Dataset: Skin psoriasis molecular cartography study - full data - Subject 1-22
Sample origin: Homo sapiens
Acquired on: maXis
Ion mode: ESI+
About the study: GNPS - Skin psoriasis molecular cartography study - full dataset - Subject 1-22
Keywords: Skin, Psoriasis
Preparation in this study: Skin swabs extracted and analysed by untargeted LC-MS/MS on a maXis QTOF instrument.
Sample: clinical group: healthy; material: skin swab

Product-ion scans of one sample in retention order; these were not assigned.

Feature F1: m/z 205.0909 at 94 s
{188.0719, 100}; {170.0660, 13}; {189.0741, 7}; {146.0568, 7}; {182.0978, 6}; {159.0902, 6}; {128.9460, 6}; {132.0775, 6}; {144.0854, 6}; {179.0002, 5}; {187.0844, 5}

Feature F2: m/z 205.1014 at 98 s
{188.0700, 100}; {189.0722, 11}; {146.0598, 8}; {163.0821, 5}; {114.0575, 4}; {170.0549, 4}; {117.9814, 4}; {159.0928, 3}; {181.9431, 3}; {140.9899, 3}; {147.0645, 3}; {128.0824, 3}

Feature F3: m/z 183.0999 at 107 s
{183.0987, 100}; {159.9701, 43}; {115.9886, 15}; {97.9670, 8}; {141.9566, 8}; {160.9706, 7}; {143.9659, 7}; {113.9579, 6}; {177.9763, 6}

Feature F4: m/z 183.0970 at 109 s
{183.0979, 100}; {159.9717, 39}; {177.9808, 12}; {115.9804, 6}; {158.9747, 6}; {105.0796, 2}

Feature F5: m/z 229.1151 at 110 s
{229.1157, 100}; {183.1148, 23}; {84.0436, 19}; {184.1186, 15}; {118.0828, 13}; {86.0981, 12}; {209.9688, 10}; {193.0867, 9}; {205.0388, 9}; {143.9915, 8}; {123.1206, 5}

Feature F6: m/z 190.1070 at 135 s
{144.1032, 100}; {190.1038, 91}; {172.0983, 24}; {127.0364, 15}; {118.0830, 13}; {143.9932, 12}; {150.0109, 12}; {165.9827, 12}; {167.9724, 11}; {172.8311, 4}

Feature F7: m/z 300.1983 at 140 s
{283.1716, 100}; {257.2611, 24}; {185.0528, 23}; {196.1206, 22}; {298.2333, 18}; {284.1752, 14}

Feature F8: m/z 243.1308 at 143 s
{197.1262, 100}; {132.0996, 32}; {129.0644, 28}; {198.1224, 22}; {158.9349, 19}; {225.1512, 18}; {226.0955, 18}; {183.0991, 17}

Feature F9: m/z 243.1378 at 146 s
{243.1341, 100}; {197.1273, 57}; {129.0658, 38}; {132.1001, 16}; {209.1131, 14}; {198.1405, 12}; {175.0378, 10}; {207.1005, 5}

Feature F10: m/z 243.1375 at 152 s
{243.1350, 100}; {86.0987, 25}; {197.1292, 19}; {198.1375, 18}; {132.1086, 14}; {225.1256, 13}; {202.1823, 11}; {226.1373, 11}; {167.0669, 10}; {165.1243, 9}; {207.1457, 8}; {237.0386, 8}

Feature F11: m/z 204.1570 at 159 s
{204.1595, 100}; {118.1213, 25}; {162.0113, 4}; {100.1143, 3}; {144.1115, 3}; {187.0921, 3}; {186.1649, 3}; {186.1477, 2}

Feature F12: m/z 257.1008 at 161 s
{257.0999, 100}; {239.0859, 11}; {158.0202, 9}; {103.0738, 9}; {255.2863, 5}

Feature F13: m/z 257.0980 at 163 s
{257.1004, 100}; {123.0765, 8}; {237.0229, 7}; {111.0779, 7}; {249.0549, 6}; {221.1555, 5}

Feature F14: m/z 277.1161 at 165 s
{277.1144, 100}; {166.0839, 91}; {120.0838, 68}; {231.1137, 40}; {149.0146, 18}; {196.0739, 17}; {170.2041, 15}; {124.0084, 15}; {173.0506, 14}; {221.0161, 14}; {232.1165, 14}; {201.0390, 14}; {143.1072, 11}; {247.0741, 11}; {204.8221, 4}; {260.0845, 3}

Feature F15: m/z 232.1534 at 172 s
{214.1450, 100}; {232.1506, 74}; {189.1160, 34}; {133.0882, 23}; {185.1817, 16}; {200.0712, 15}; {186.1438, 5}

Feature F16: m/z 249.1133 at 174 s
{249.1148, 100}; {124.0896, 11}; {230.8552, 10}; {159.0800, 10}; {153.0706, 9}; {208.0957, 9}; {221.1111, 8}; {203.1468, 7}; {202.1254, 6}; {230.9538, 3}

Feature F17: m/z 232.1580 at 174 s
{214.1441, 100}; {100.1121, 43}; {159.0703, 35}; {200.0915, 35}; {203.0578, 29}; {116.9820, 28}

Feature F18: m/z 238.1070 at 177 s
{192.1070, 100}; {238.1106, 76}; {193.1029, 56}; {120.0816, 33}; {212.9895, 32}; {185.1178, 28}; {191.1048, 26}; {196.0296, 22}; {141.0530, 9}; {194.2047, 8}; {195.1486, 8}; {193.7796, 5}

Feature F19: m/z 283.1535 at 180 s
{283.1506, 100}; {168.0344, 14}; {266.2536, 12}; {181.0526, 11}; {195.0219, 10}; {183.1012, 10}; {281.1277, 10}; {197.0096, 10}; {125.0581, 10}; {245.0805, 9}; {149.1368, 9}; {124.0431, 9}; {225.0144, 8}; {137.0903, 8}; {265.1425, 8}; {208.1040, 6}; {266.0671, 5}; {266.1376, 4}; {182.1487, 2}

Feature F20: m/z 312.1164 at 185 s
{221.1057, 100}; {312.1117, 87}; {264.1472, 77}; {198.0381, 21}; {265.1617, 19}; {237.0912, 14}; {178.0604, 13}; {252.1267, 13}; {259.1133, 12}; {153.0883, 11}; {181.0460, 11}; {222.1062, 11}; {152.8650, 10}; {236.1103, 10}; {295.0929, 10}; {251.1235, 10}; {195.0943, 9}; {206.0833, 8}; {295.2189, 8}; {196.0849, 7}; {247.1259, 7}; {224.1223, 7}; {253.1415, 6}; {277.1224, 6}; {220.0635, 4}

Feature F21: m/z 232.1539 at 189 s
{200.1303, 100}; {232.1520, 64}; {201.1284, 28}; {115.0376, 19}; {118.1225, 16}; {172.1349, 12}; {159.0625, 9}; {214.1467, 7}; {126.0563, 6}; {190.9472, 5}; {208.9564, 5}; {230.1340, 4}

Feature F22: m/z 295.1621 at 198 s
{277.1597, 100}; {227.0637, 27}; {207.0068, 26}; {278.1633, 26}; {121.0413, 23}; {181.0840, 23}; {177.1612, 23}; {171.1206, 18}; {234.1498, 18}; {292.1057, 18}; {247.9846, 15}; {272.9964, 15}; {277.1269, 12}; {236.9272, 7}

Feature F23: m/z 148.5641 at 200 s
{131.0115, 100}

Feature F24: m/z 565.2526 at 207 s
{302.1268, 100}; {288.1109, 80}; {565.2549, 64}; {529.2764, 55}; {338.1031, 39}; {252.0919, 27}; {320.1369, 26}; {284.1164, 20}; {270.0994, 19}; {303.1299, 16}; {530.2727, 12}; {340.1114, 10}; {285.1176, 9}; {268.1449, 7}; {401.2288, 7}; {321.1427, 7}; {306.1197, 6}; {497.2509, 6}; {290.1148, 6}; {321.1667, 6}; {271.1088, 5}; {289.1168, 5}; {319.1641, 5}; {320.0903, 4}; {531.3158, 4}; {483.2304, 4}; {253.0909, 4}; {293.1304, 4}; {498.2508, 4}; {232.0899, 4}; {250.0964, 4}; {272.1226, 4}; {411.2236, 4}; {322.0918, 3}; {214.0725, 3}; {361.1237, 3}

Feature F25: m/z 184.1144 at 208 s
{184.1134, 100}; {161.0972, 65}; {172.0812, 59}; {143.0863, 53}; {179.1073, 48}; {162.0950, 36}; {170.9991, 31}; {155.0724, 29}; {170.0113, 27}; {97.9734, 25}; {100.1183, 23}; {152.0045, 23}; {172.0028, 21}; {152.9858, 19}; {95.0163, 16}; {179.0208, 14}; {132.9799, 13}; {174.0776, 12}; {167.0630, 11}

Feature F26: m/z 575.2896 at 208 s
{330.1210, 100}; {302.1279, 66}; {529.2792, 55}; {288.1123, 52}; {270.1007, 21}; {530.2796, 19}; {252.0901, 18}; {348.1379, 14}; {268.1524, 14}; {303.1314, 13}; {284.1184, 11}; {331.1248, 11}; {320.1402, 10}; {306.1238, 8}; {575.2864, 7}; {269.1495, 6}; {321.1419, 6}; {349.1326, 6}; {258.1106, 5}; {222.0786, 5}; {296.1056, 4}; {228.1644, 4}; {271.1004, 3}; {531.2890, 3}; {265.1461, 3}; {240.0871, 3}; {281.1245, 3}; {245.1351, 3}; {504.2612, 3}; {465.2147, 3}; {573.2664, 3}; {243.1171, 3}; {304.1192, 3}; {233.0946, 3}; {353.2121, 3}; {288.1544, 3}

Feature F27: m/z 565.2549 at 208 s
{302.1271, 100}; {288.1102, 68}; {565.2528, 42}; {338.1001, 31}; {252.0908, 28}; {284.1206, 25}; {529.2752, 14}; {303.1274, 13}; {320.0921, 13}; {320.1407, 12}; {530.2788, 12}; {268.1526, 9}; {306.1218, 8}; {285.1218, 7}; {270.1072, 6}; {222.0785, 6}; {250.0818, 5}; {487.1589, 5}; {272.1121, 5}; {321.1616, 5}; {338.0543, 4}; {361.1244, 4}; {269.1588, 4}; {290.1276, 4}; {445.7585, 4}; {483.2242, 4}; {302.3539, 4}; {297.0833, 4}; {340.1030, 4}; {239.1473, 4}; {321.0970, 4}; {271.0939, 4}; {341.1148, 4}; {389.2422, 4}; {288.3622, 4}; {563.3356, 4}

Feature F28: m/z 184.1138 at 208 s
{184.1155, 100}; {161.0964, 53}; {170.9965, 22}; {100.1129, 12}; {156.1355, 10}; {141.9586, 10}; {159.9717, 10}; {170.0822, 9}; {163.0715, 8}; {97.0495, 8}; {77.0022, 8}; {172.0620, 7}; {162.0003, 7}; {128.9523, 7}; {170.0070, 4}; {127.0504, 3}

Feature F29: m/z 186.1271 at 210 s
{163.1140, 100}; {186.1263, 76}; {181.1241, 30}; {163.0769, 27}; {97.9933, 26}; {145.1018, 25}; {164.1150, 23}; {177.0288, 22}; {135.9938, 20}; {79.0230, 17}; {133.1030, 15}; {146.1089, 14}; {181.8395, 9}; {139.0382, 8}

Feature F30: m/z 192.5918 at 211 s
{113.1089, 100}; {114.1128, 26}; {84.0783, 25}
